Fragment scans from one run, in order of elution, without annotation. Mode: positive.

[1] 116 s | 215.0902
m/z | 相対強度
121.0284 | 6
163.0847 | 9
170.9388 | 5
174.9875 | 6
193.0054 | 5
195.0474 | 6
211.0121 | 10
215.0888 | 100

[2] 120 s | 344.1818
m/z | 相対強度
128.0786 | 10
132.1012 | 12
154.9419 | 7
163.0742 | 100
164.0771 | 17
212.8656 | 8
214.0904 | 7
229.1579 | 15
233.0242 | 6
239.0006 | 16
248.9808 | 5
256.1765 | 7
264.8355 | 9
265.0084 | 8
270.0908 | 14
285.1689 | 7
295.8163 | 8
298.0077 | 8
309.1422 | 9
315.8850 | 6
325.1122 | 5
330.0705 | 11
334.1422 | 9
341.2653 | 9

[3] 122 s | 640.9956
m/z | 相対強度
211.0636 | 21
254.9818 | 20
257.0728 | 36
311.2908 | 19
315.1196 | 17
325.1364 | 22
358.2319 | 22
405.0249 | 26
412.0618 | 34
425.1947 | 30
428.1404 | 20
433.1153 | 20
438.1479 | 30
449.9050 | 17
464.0788 | 26
478.1637 | 26
479.9516 | 24
520.1617 | 34
552.3651 | 35
555.4490 | 31
565.0810 | 18
569.1347 | 27
573.7022 | 33
599.1289 | 29
599.7951 | 22
600.4324 | 20
602.0026 | 34
622.0290 | 18
623.1299 | 18
637.3430 | 19
638.9338 | 43
641.0022 | 100

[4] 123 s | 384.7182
m/z | 相対強度
138.0529 | 29
147.1159 | 35
153.0649 | 22
155.0803 | 83
173.0949 | 20
174.1169 | 18
183.0752 | 36
187.1415 | 23
201.0861 | 27
211.1525 | 23
232.9542 | 23
237.0013 | 17
238.1217 | 18
244.1704 | 100
251.1205 | 18
256.1335 | 18
258.8936 | 17
265.8897 | 21
277.0865 | 17
278.1434 | 20
280.1418 | 23
280.1690 | 32
285.1794 | 77
285.7561 | 20
320.2064 | 29
321.1991 | 23
325.1947 | 20
326.1937 | 30
329.3914 | 25
340.1941 | 19
344.3713 | 26
354.0570 | 25
359.1980 | 35
361.0256 | 18
374.0054 | 23
375.7053 | 19

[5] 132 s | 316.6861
m/z | 相対強度
105.0313 | 3
116.0674 | 5
127.0370 | 4
145.0507 | 3
149.0592 | 100
150.0619 | 10
151.0632 | 2
173.1298 | 5
180.1021 | 6
215.1397 | 2
216.1267 | 4
224.1434 | 2
239.1530 | 7
240.1560 | 3
275.1653 | 18
290.1704 | 10
298.6776 | 14
299.1799 | 12
299.6750 | 6
307.6802 | 52
308.1819 | 18

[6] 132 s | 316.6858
m/z | 相対強度
105.0326 | 2
116.0688 | 5
127.0384 | 4
149.0591 | 100
150.0616 | 10
150.0900 | 2
173.1295 | 6
180.1014 | 5
185.1033 | 2
201.1278 | 2
203.1343 | 3
215.1402 | 6
226.1341 | 3
239.1509 | 10
240.1726 | 3
242.1617 | 2
256.1748 | 3
275.1650 | 22
281.1623 | 4
290.1733 | 15
298.6767 | 28
299.1726 | 2
299.6758 | 2
307.6797 | 30
308.1823 | 15
308.6808 | 2

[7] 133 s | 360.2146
m/z | 相対強度
86.0900 | 9
116.0686 | 19
118.0829 | 35
158.0767 | 8
163.0757 | 10
176.0673 | 6
179.0001 | 11
181.0478 | 6
184.0135 | 5
188.0110 | 7
197.1275 | 17
200.0706 | 7
205.9486 | 6
213.0836 | 5
213.9918 | 6
215.1404 | 100
216.0865 | 5
216.1404 | 12
225.1212 | 19
238.1714 | 8
243.1357 | 15
244.1413 | 5
245.1468 | 6
250.9869 | 7
251.0881 | 5
268.0255 | 6
285.1746 | 6
298.1441 | 7
301.9063 | 6
307.1821 | 6
309.0968 | 7
340.9147 | 6
341.2186 | 7
343.0593 | 6
358.2002 | 6
360.2157 | 12

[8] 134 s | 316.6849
m/z | 相対強度
105.0323 | 9
116.0696 | 4
127.0355 | 5
149.0588 | 100
150.0620 | 9
165.1134 | 2
170.0463 | 2
185.0883 | 2
216.1271 | 2
218.1449 | 3
226.1344 | 2
239.1504 | 8
240.1598 | 2
250.1446 | 3
266.1581 | 2
275.1671 | 15
281.1793 | 2
290.1710 | 3
298.6814 | 6
299.1790 | 3
307.6796 | 10
308.1795 | 4
308.6867 | 2
315.1406 | 2

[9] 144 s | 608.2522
m/z | 相対強度
133.0602 | 7
138.0907 | 7
169.0879 | 8
217.0834 | 7
281.0014 | 7
302.1479 | 26
337.1044 | 100
338.1087 | 16
355.0919 | 7
365.1380 | 11
366.1326 | 7
412.1432 | 9
414.1492 | 6
417.1190 | 6
428.9369 | 10
440.7031 | 8
454.7199 | 7
465.6700 | 6
499.6991 | 8
515.6138 | 9
519.1447 | 6
520.1554 | 7
524.2156 | 19
525.2036 | 10
526.6023 | 10
536.2280 | 9
543.0876 | 15
554.2305 | 10
578.0964 | 8
590.3791 | 6
591.2537 | 15
599.8239 | 8
605.2225 | 20
605.2913 | 7
605.8032 | 7
608.2581 | 13

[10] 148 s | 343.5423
m/z | 相対強度
105.0314 | 12
109.0323 | 4
120.0793 | 26
148.0491 | 5
157.0632 | 6
163.0742 | 100
164.0763 | 6
181.0506 | 6
185.1005 | 6
187.1511 | 6
192.9800 | 5
197.1335 | 4
201.1098 | 5
227.1649 | 3
229.1622 | 5
235.0663 | 6
241.0266 | 4
244.1609 | 5
262.0328 | 5
281.9884 | 4
285.7950 | 7
286.1429 | 5
294.8452 | 10
295.1873 | 8
309.1582 | 3
311.1422 | 3
324.1552 | 5
325.1388 | 5
334.1215 | 6

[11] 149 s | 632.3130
m/z | 相対強度
85.0257 | 9
138.0895 | 11
163.0385 | 10
184.0426 | 11
197.1315 | 10
225.1253 | 16
231.0928 | 18
241.0855 | 12
243.1292 | 18
257.0644 | 9
261.1460 | 18
341.0668 | 11
355.1577 | 17
362.2294 | 10
372.1831 | 20
390.1893 | 14
421.0309 | 10
423.0979 | 9
435.9850 | 12
440.0377 | 9
483.2156 | 9
489.2480 | 10
501.2193 | 17
502.2303 | 11
506.5801 | 12
517.9901 | 12
518.1436 | 12
522.5422 | 10
536.5557 | 9
549.7018 | 12
558.3176 | 10
565.1332 | 10
567.7148 | 16
607.3353 | 10
629.3499 | 14
632.3167 | 100

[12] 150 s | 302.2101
m/z | 相対強度
75.0503 | 7
105.0331 | 6
132.1042 | 26
142.0157 | 6
142.1209 | 16
143.1162 | 100
144.1182 | 8
158.9938 | 6
171.1105 | 55
177.1132 | 6
185.1274 | 6
187.0073 | 5
191.1271 | 5
209.1210 | 6
221.1177 | 10
229.0774 | 5
232.9189 | 5
235.1262 | 9
236.0683 | 5
239.1709 | 7
245.1875 | 5
252.0460 | 6
256.1546 | 6
256.9534 | 7
261.0449 | 9
278.0288 | 5
280.2375 | 4
281.0533 | 6
282.9256 | 6
284.2174 | 5
296.1963 | 5

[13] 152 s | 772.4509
m/z | 相対強度
173.1341 | 5
188.0949 | 5
274.0870 | 4
303.0473 | 5
327.1277 | 4
330.0291 | 4
412.3726 | 4
440.1042 | 5
441.0877 | 5
470.0847 | 5
525.0646 | 4
525.2504 | 4
528.5865 | 4
562.6931 | 5
574.3326 | 4
583.1530 | 4
592.3846 | 7
595.1807 | 4
599.4863 | 5
600.1528 | 5
607.5302 | 5
635.3393 | 4
643.8445 | 4
688.0883 | 4
707.4402 | 5
712.7186 | 5
717.8546 | 5
727.1720 | 5
744.2551 | 4
754.4379 | 100
754.5280 | 4
755.4318 | 50
756.4357 | 10
756.4948 | 5
766.8077 | 5
770.3777 | 5

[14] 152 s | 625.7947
m/z | 相対強度
393.9742 | 3
413.9784 | 3
455.9865 | 4
477.9800 | 2
478.9964 | 3
540.0021 | 8
541.0081 | 6
559.0128 | 2
616.7866 | 12
617.2915 | 6
617.7988 | 3
622.0284 | 95
623.0316 | 100
624.0364 | 20

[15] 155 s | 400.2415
m/z | 相対強度
115.9595 | 26
120.0782 | 82
136.0617 | 13
143.1170 | 78
171.1119 | 55
173.1272 | 16
175.1169 | 17
185.0936 | 32
197.1053 | 17
201.1222 | 21
210.1434 | 16
212.1383 | 19
234.1339 | 14
242.9489 | 20
243.9356 | 14
255.1445 | 19
289.3309 | 14
292.6897 | 17
294.8464 | 29
329.2076 | 15
343.8748 | 100
357.2144 | 15
367.0030 | 19
377.0045 | 41
377.9897 | 26
392.7429 | 41
397.7358 | 14
398.2810 | 13
400.2426 | 19

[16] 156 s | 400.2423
m/z | 相対強度
120.0745 | 25
137.0563 | 20
142.1240 | 17
143.1174 | 76
144.1136 | 21
149.0542 | 23
171.1106 | 32
173.1297 | 26
175.0789 | 29
185.0933 | 24
190.0967 | 25
201.0823 | 15
202.1191 | 18
207.0977 | 16
208.0551 | 17
208.1158 | 15
217.1345 | 24
219.1023 | 27
251.1309 | 100
252.1300 | 21
252.1686 | 15
255.1475 | 33
270.1906 | 17
314.1021 | 17
319.0441 | 22
324.1359 | 29
332.0128 | 25
341.2218 | 20
343.8744 | 64
349.2303 | 18
361.1155 | 20
383.7430 | 16
391.1384 | 20
392.7167 | 21
393.2425 | 18
398.3219 | 17

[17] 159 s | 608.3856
m/z | 相対強度
89.0580 | 29
133.0670 | 13
133.1041 | 18
151.0950 | 18
177.1147 | 21
205.1495 | 12
213.1264 | 19
251.1314 | 23
256.0279 | 13
265.1618 | 13
269.1399 | 13
286.1003 | 15
314.2836 | 15
332.0083 | 15
351.1133 | 17
357.8087 | 20
365.1331 | 29
369.1563 | 14
372.2319 | 20
380.1085 | 21
402.1194 | 16
430.6506 | 13
433.4804 | 12
464.9334 | 15
467.1631 | 12
469.0456 | 27
527.2530 | 18
529.4664 | 14
546.2211 | 14
591.3646 | 32
592.3614 | 38
592.4044 | 13
593.3634 | 13
604.8155 | 13
605.2183 | 22
608.3899 | 100

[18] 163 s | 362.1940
m/z | 相対強度
81.0301 | 9
106.0497 | 9
137.0957 | 5
151.0715 | 10
163.0708 | 13
164.0757 | 5
175.1181 | 9
190.0567 | 7
205.1489 | 7
207.1077 | 8
243.1028 | 7
250.0634 | 9
254.1628 | 6
267.0624 | 5
274.0353 | 6
278.1001 | 8
290.1166 | 7
301.1125 | 10
302.0938 | 5
309.0294 | 9
310.0899 | 10
314.2322 | 5
315.2373 | 6
325.1562 | 5
329.1013 | 6
337.2380 | 6
338.0153 | 10
341.2397 | 5
346.0123 | 9
351.2071 | 5
352.1025 | 6
359.1983 | 7
359.6938 | 6
362.1935 | 100

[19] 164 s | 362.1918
m/z | 相対強度
89.0587 | 7
99.0705 | 8
102.0546 | 6
109.0606 | 9
125.0199 | 6
163.0777 | 10
168.0834 | 9
174.0684 | 5
187.0751 | 5
193.0670 | 5
201.0843 | 9
210.0717 | 6
213.0754 | 8
249.1810 | 5
261.9512 | 5
267.0751 | 8
269.0330 | 5
279.1756 | 7
281.1127 | 9
287.0334 | 7
295.0833 | 6
304.1514 | 10
310.0117 | 5
310.0895 | 6
312.2001 | 8
316.8785 | 5
321.0922 | 11
327.0649 | 7
328.9325 | 6
333.0547 | 5
339.0042 | 5
342.0941 | 6
346.0927 | 7
347.2428 | 6
362.1934 | 100

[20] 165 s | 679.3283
m/z | 相対強度
133.0816 | 4
190.0617 | 4
217.1010 | 4
235.1099 | 8
263.1019 | 7
286.1789 | 4
302.1236 | 4
318.1700 | 8
337.1070 | 52
338.0339 | 5
339.1098 | 5
343.0609 | 4
362.1770 | 9
363.1801 | 9
364.9983 | 4
365.1365 | 100
366.1403 | 28
367.1407 | 4
399.0837 | 4
399.2784 | 4
417.2082 | 6
432.3554 | 4
442.4494 | 6
463.2114 | 4
486.7140 | 5
491.2153 | 8
521.1077 | 4
527.1255 | 4
546.2870 | 4
548.2477 | 4
575.6129 | 4
600.1300 | 5
600.1714 | 4
660.3253 | 5
677.0901 | 4
679.3259 | 17

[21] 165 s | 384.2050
m/z | 相対強度
84.0772 | 5
133.0827 | 3
137.0538 | 4
144.0731 | 4
149.0585 | 4
156.0789 | 4
201.0063 | 4
204.0866 | 6
213.1597 | 4
219.1190 | 5
265.1058 | 3
271.1310 | 4
286.1508 | 4
290.0809 | 6
296.1251 | 4
323.2233 | 3
335.1026 | 6
339.6599 | 4
342.1828 | 3
343.8492 | 5
344.1943 | 3
346.1952 | 3
354.1964 | 7
357.1031 | 3
359.6927 | 4
363.6975 | 6
364.2247 | 3
366.1162 | 3
370.9697 | 3
371.0463 | 5
373.7228 | 4
381.6544 | 5
381.6964 | 3
384.2053 | 100

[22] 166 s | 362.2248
m/z | 相対強度
80.0504 | 49
89.0557 | 100
102.0682 | 40
111.0692 | 37
133.0853 | 34
155.1062 | 45
163.0758 | 84
164.0683 | 25
167.0657 | 44
177.1208 | 42
201.1266 | 23
205.0619 | 45
232.8692 | 27
237.1019 | 29
243.1004 | 22
265.1457 | 45
270.1245 | 29
272.1556 | 37
272.8760 | 23
288.1141 | 42
300.8836 | 30
310.0514 | 33
328.1650 | 27
339.2135 | 58
340.1937 | 48
354.0935 | 36

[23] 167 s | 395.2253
m/z | 相対強度
80.0529 | 14
89.0554 | 87
91.0620 | 14
99.0410 | 12
133.0864 | 56
144.0766 | 32
146.0925 | 14
150.0612 | 12
166.0901 | 51
172.1290 | 12
177.1101 | 17
183.0041 | 15
186.0389 | 16
188.1037 | 100
201.0919 | 14
206.0149 | 10
210.1133 | 17
211.0952 | 20
215.1456 | 14
217.0868 | 14
221.1352 | 15
227.0650 | 11
228.1189 | 11
232.1296 | 21
245.0904 | 11
248.0643 | 12
263.1197 | 11
273.1071 | 12
280.1738 | 10
319.1059 | 11
321.1065 | 13
337.0999 | 14
354.1189 | 11
357.1104 | 12
373.1202 | 12
393.2244 | 19

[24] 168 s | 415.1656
m/z | 相対強度
89.0593 | 10
123.0470 | 8
133.0868 | 10
149.0598 | 16
173.0234 | 9
177.1129 | 12
184.1212 | 9
188.0898 | 7
189.0507 | 9
197.0134 | 7
209.0514 | 8
227.0589 | 32
238.9940 | 6
243.0342 | 7
245.0698 | 47
246.0685 | 6
263.0811 | 62
268.0292 | 8
268.0677 | 8
270.1200 | 12
281.0328 | 8
281.0928 | 6
294.0502 | 7
323.2410 | 6
329.9583 | 6
357.1401 | 12
359.2141 | 8
371.2280 | 7
379.2439 | 7
381.6964 | 9
390.2576 | 6
391.0840 | 7
391.1727 | 7
413.2055 | 16
413.2852 | 8
415.1630 | 100

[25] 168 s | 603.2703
m/z | 相対強度
149.0556 | 6
184.9728 | 8
193.1278 | 9
195.0652 | 6
227.0580 | 6
242.0829 | 6
245.0784 | 6
252.0411 | 6
262.1053 | 6
263.0823 | 24
267.0668 | 6
273.0690 | 8
295.0871 | 8
296.2325 | 8
309.1540 | 6
337.1143 | 7
342.9430 | 7
346.1235 | 6
365.1337 | 12
377.0478 | 7
415.1163 | 6
415.1647 | 100
416.1730 | 17
425.1250 | 6
433.1774 | 9
439.1496 | 6
445.0256 | 6
463.1428 | 10
487.1668 | 7
524.5667 | 7
541.7465 | 6
569.1981 | 14
570.1284 | 6
595.8206 | 7
600.3629 | 7
601.2544 | 10

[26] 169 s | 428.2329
m/z | 相対強度
123.0466 | 5
175.0588 | 3
188.0877 | 4
232.0668 | 5
254.1215 | 3
273.1243 | 4
273.1736 | 3
276.1708 | 3
277.1289 | 4
280.0699 | 3
287.1058 | 3
300.0448 | 6
317.1012 | 3
320.0857 | 4
320.9842 | 3
335.0956 | 4
337.3064 | 3
338.6642 | 4
347.1665 | 4
354.2190 | 4
355.0537 | 4
359.0365 | 4
370.1660 | 4
376.1931 | 3
399.0853 | 4
412.2901 | 3
413.2133 | 4
422.1195 | 3
425.2099 | 5
425.7184 | 5
426.2119 | 5
428.2304 | 100

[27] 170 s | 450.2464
m/z | 相対強度
89.0573 | 9
133.0865 | 3
149.0615 | 3
168.0962 | 3
172.9595 | 4
181.0859 | 3
210.1165 | 4
228.9276 | 2
233.0865 | 2
266.1385 | 3
272.1441 | 5
275.0204 | 3
285.0663 | 2
323.0461 | 3
327.0367 | 3
327.1021 | 2
336.9922 | 3
349.1918 | 4
352.1748 | 6
378.1287 | 3
397.4611 | 3
408.0651 | 3
410.1564 | 3
425.7357 | 3
429.1935 | 3
430.2806 | 2
430.4003 | 4
435.2636 | 3
440.2756 | 4
445.5249 | 3
447.2275 | 5
450.2471 | 100

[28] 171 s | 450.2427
m/z | 相対強度
86.0922 | 5
89.0560 | 16
105.0345 | 7
133.0856 | 20
146.0555 | 6
146.0923 | 8
177.1109 | 14
178.1104 | 9
185.0786 | 6
188.1018 | 10
191.0331 | 5
199.1269 | 12
221.1394 | 12
223.0635 | 9
243.1497 | 7
253.0389 | 6
264.0148 | 6
267.0607 | 10
272.1363 | 7
272.1813 | 11
293.0278 | 8
306.0738 | 6
321.1663 | 7
337.1160 | 6
345.0805 | 9
353.2029 | 7
354.1217 | 6
358.9498 | 6
372.1196 | 11
378.9676 | 10
388.0054 | 6
391.1521 | 6
403.0711 | 6
443.1885 | 9
448.6935 | 6
450.2446 | 100

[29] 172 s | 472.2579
m/z | 相対強度
133.0870 | 4
144.0772 | 5
147.1208 | 4
165.0526 | 6
176.1174 | 4
177.1154 | 6
190.0495 | 5
219.0511 | 4
222.0755 | 5
223.0778 | 5
229.1511 | 6
230.1185 | 6
232.1265 | 8
234.0805 | 4
258.0220 | 5
259.1364 | 4
261.0310 | 4
280.0879 | 4
312.0948 | 5
321.2036 | 7
323.9842 | 6
347.1701 | 6
353.9947 | 5
356.9972 | 6
364.9818 | 4
394.0965 | 4
416.1584 | 5
420.1923 | 7
426.2425 | 5
438.1003 | 4
461.0524 | 6
461.3027 | 6
466.1967 | 4
469.7601 | 16
470.2525 | 4
472.2571 | 100

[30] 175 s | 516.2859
m/z | 相対強度
114.0586 | 3
133.0769 | 3
133.0886 | 4
135.1168 | 5
144.0755 | 5
145.0876 | 4
163.0629 | 4
172.0752 | 4
177.1098 | 4
191.1427 | 13
192.1494 | 3
210.1188 | 3
211.1682 | 7
220.0705 | 4
221.1340 | 6
232.1308 | 4
244.9823 | 3
276.1531 | 5
288.1113 | 3
317.0644 | 4
327.1166 | 5
378.1685 | 4
408.1320 | 3
414.7138 | 4
415.3491 | 3
433.1854 | 4
440.1028 | 4
440.3373 | 3
486.5637 | 3
495.2946 | 4
495.9351 | 4
513.2712 | 8
513.7727 | 6
514.2822 | 8
514.5040 | 5
516.2844 | 100

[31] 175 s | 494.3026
m/z | 相対強度
89.0569 | 19
102.0669 | 9
133.0852 | 19
143.0257 | 9
155.0997 | 7
164.1074 | 8
177.1083 | 15
179.0022 | 10
197.0115 | 12
199.1319 | 10
204.1796 | 8
215.0222 | 13
221.1373 | 15
221.9738 | 8
230.9971 | 8
238.9912 | 7
243.1470 | 8
249.0416 | 12
250.0475 | 7
267.0518 | 64
285.0226 | 9
285.0664 | 69
287.0183 | 12
303.0335 | 100
304.0319 | 14
305.0209 | 16
311.0892 | 10
329.1060 | 12
334.0779 | 7
334.9648 | 7
388.1601 | 10
395.0326 | 9
435.1017 | 7
459.1394 | 43
479.2232 | 9
492.2694 | 8

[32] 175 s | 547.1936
m/z | 相対強度
233.0788 | 12
337.1058 | 100
338.1095 | 20
339.1138 | 4

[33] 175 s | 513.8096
m/z | 相対強度
109.1020 | 19
121.0617 | 7
133.0810 | 8
137.0875 | 9
151.0756 | 9
191.1453 | 7
202.0951 | 7
207.0972 | 7
211.1702 | 22
233.0192 | 8
233.0809 | 100
234.0840 | 9
255.0626 | 7
265.0221 | 9
283.0303 | 16
298.6818 | 9
300.9968 | 46
302.9131 | 9
302.9878 | 9
319.0629 | 14
331.1190 | 15
354.1485 | 8
395.2528 | 9
396.3375 | 13
409.1605 | 7
414.3274 | 7
454.2215 | 7
468.1952 | 8
483.2991 | 10
494.3002 | 10
495.2899 | 11
496.2432 | 8
510.3136 | 10
510.7010 | 11
511.1889 | 7
512.2576 | 10

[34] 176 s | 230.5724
m/z | 相対強度
83.0823 | 3
105.0311 | 100
107.0373 | 3
125.0838 | 3
130.0617 | 3
137.0119 | 2
145.0154 | 14
149.0581 | 19
150.0624 | 13
151.0630 | 3
160.9900 | 38
161.8087 | 3
161.9931 | 3
163.0289 | 23
164.0325 | 3
172.9993 | 2
179.0022 | 77
179.9997 | 4
181.0409 | 11
197.0142 | 61
198.0108 | 3
207.0535 | 42
208.0578 | 5
209.0531 | 2
212.1085 | 3
213.1458 | 4
214.9932 | 4
215.0242 | 37
216.0268 | 4
225.0652 | 13
228.0427 | 3

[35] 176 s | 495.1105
m/z | 相対強度
89.0598 | 4
160.9896 | 3
178.9997 | 6
197.0082 | 9
197.9998 | 3
198.0311 | 4
214.1206 | 3
215.0218 | 10
249.0428 | 25
267.0537 | 48
268.0597 | 3
270.2879 | 3
273.1049 | 3
283.0216 | 4
285.0218 | 22
285.0636 | 33
286.0220 | 6
287.0183 | 5
290.1871 | 3
301.0985 | 17
303.0312 | 100
303.1294 | 3
304.0379 | 8
305.0314 | 28
306.0289 | 3
308.0758 | 4
311.0832 | 12
341.3769 | 3
364.0340 | 3
389.0467 | 3
459.1331 | 58
459.4849 | 3
460.1314 | 17
461.1408 | 6
493.1811 | 7
495.1126 | 8

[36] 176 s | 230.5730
m/z | 相対強度
81.0305 | 3
105.0312 | 100
106.0339 | 5
144.9917 | 3
145.0166 | 12
146.0180 | 3
148.0838 | 2
149.0605 | 18
150.0630 | 16
151.0637 | 3
160.9898 | 16
163.0065 | 2
163.0284 | 21
179.0019 | 32
181.0375 | 11
197.0121 | 34
198.0124 | 9
199.0081 | 3
201.0033 | 7
205.0061 | 2
207.0526 | 37
212.1010 | 6
215.0212 | 35
215.0688 | 3
216.0215 | 4
225.0658 | 22
226.0633 | 3

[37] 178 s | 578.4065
m/z | 相対強度
125.0031 | 4
133.0892 | 3
143.1234 | 7
177.1107 | 5
177.1304 | 5
188.1058 | 3
210.1122 | 5
229.0732 | 3
255.2122 | 10
262.9095 | 4
263.1265 | 3
266.1041 | 4
325.9750 | 3
329.1610 | 4
337.1031 | 10
337.2544 | 5
347.6984 | 3
365.1374 | 30
365.1844 | 3
366.1354 | 6
367.1361 | 4
392.0986 | 3
392.7145 | 3
405.1873 | 3
435.2768 | 4
439.2103 | 3
470.7301 | 4
480.2870 | 3
493.1281 | 3
497.0863 | 3
498.2892 | 10
519.0154 | 3
560.4066 | 5
571.2919 | 4
571.8422 | 6
578.4027 | 100

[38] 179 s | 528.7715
m/z | 相対強度
133.0863 | 11
139.0462 | 12
149.0637 | 15
159.0320 | 10
163.0398 | 17
177.1167 | 17
197.0959 | 9
236.0658 | 9
251.1280 | 8
258.0229 | 8
267.0842 | 9
269.1405 | 9
279.1716 | 10
283.0649 | 15
302.1491 | 10
314.2191 | 16
318.7174 | 8
329.0830 | 11
350.1957 | 8
351.1058 | 8
377.0048 | 9
380.1320 | 11
387.1394 | 8
399.0835 | 15
417.3555 | 9
439.1829 | 8
451.1858 | 12
452.1175 | 11
501.1922 | 9
509.2148 | 9
509.7523 | 9
518.2627 | 9
526.1912 | 9
526.2816 | 10
527.2475 | 9
528.7711 | 100

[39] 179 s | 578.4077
m/z | 相対強度
113.0589 | 6
116.0721 | 6
124.0815 | 12
133.0837 | 16
143.0672 | 6
149.0616 | 8
173.0737 | 8
210.1168 | 7
215.1919 | 7
233.0804 | 16
254.1409 | 8
261.1169 | 8
262.1023 | 11
265.1600 | 6
283.0874 | 6
301.1590 | 7
309.2504 | 18
310.2661 | 6
334.0997 | 7
337.0622 | 7
365.1385 | 21
366.1420 | 11
417.3219 | 6
437.7969 | 8
480.1870 | 8
480.2783 | 9
483.5202 | 9
497.0733 | 7
498.2990 | 12
498.5765 | 7
546.0060 | 6
557.9009 | 7
558.7200 | 7
574.9705 | 7
576.6371 | 13
578.4052 | 100

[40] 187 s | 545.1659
m/z | 相対強度
124.0761 | 4
133.0763 | 3
145.0321 | 4
148.0384 | 3
164.0093 | 3
172.1384 | 3
177.0550 | 51
180.9984 | 4
213.0419 | 3
233.0788 | 5
251.1794 | 3
258.1565 | 3
328.1754 | 3
337.1060 | 100
338.1102 | 16
347.0527 | 5
358.0689 | 5
361.1233 | 4
366.1310 | 3
386.1244 | 3
387.1452 | 3
389.0784 | 3
402.9976 | 4
436.0660 | 6
473.1411 | 4
474.5208 | 6
485.2159 | 3
490.4816 | 3
500.9948 | 5
502.9385 | 4
540.2354 | 4
540.9722 | 4
542.6267 | 7
542.9701 | 7
543.0131 | 6
543.2862 | 4

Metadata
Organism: Homo sapiens
Mass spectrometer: maXis
Study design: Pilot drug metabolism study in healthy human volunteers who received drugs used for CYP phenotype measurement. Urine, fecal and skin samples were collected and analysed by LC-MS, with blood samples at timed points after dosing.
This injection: clinical group: healthy; material: feces
Dataset: DrugMetabolism
Keywords: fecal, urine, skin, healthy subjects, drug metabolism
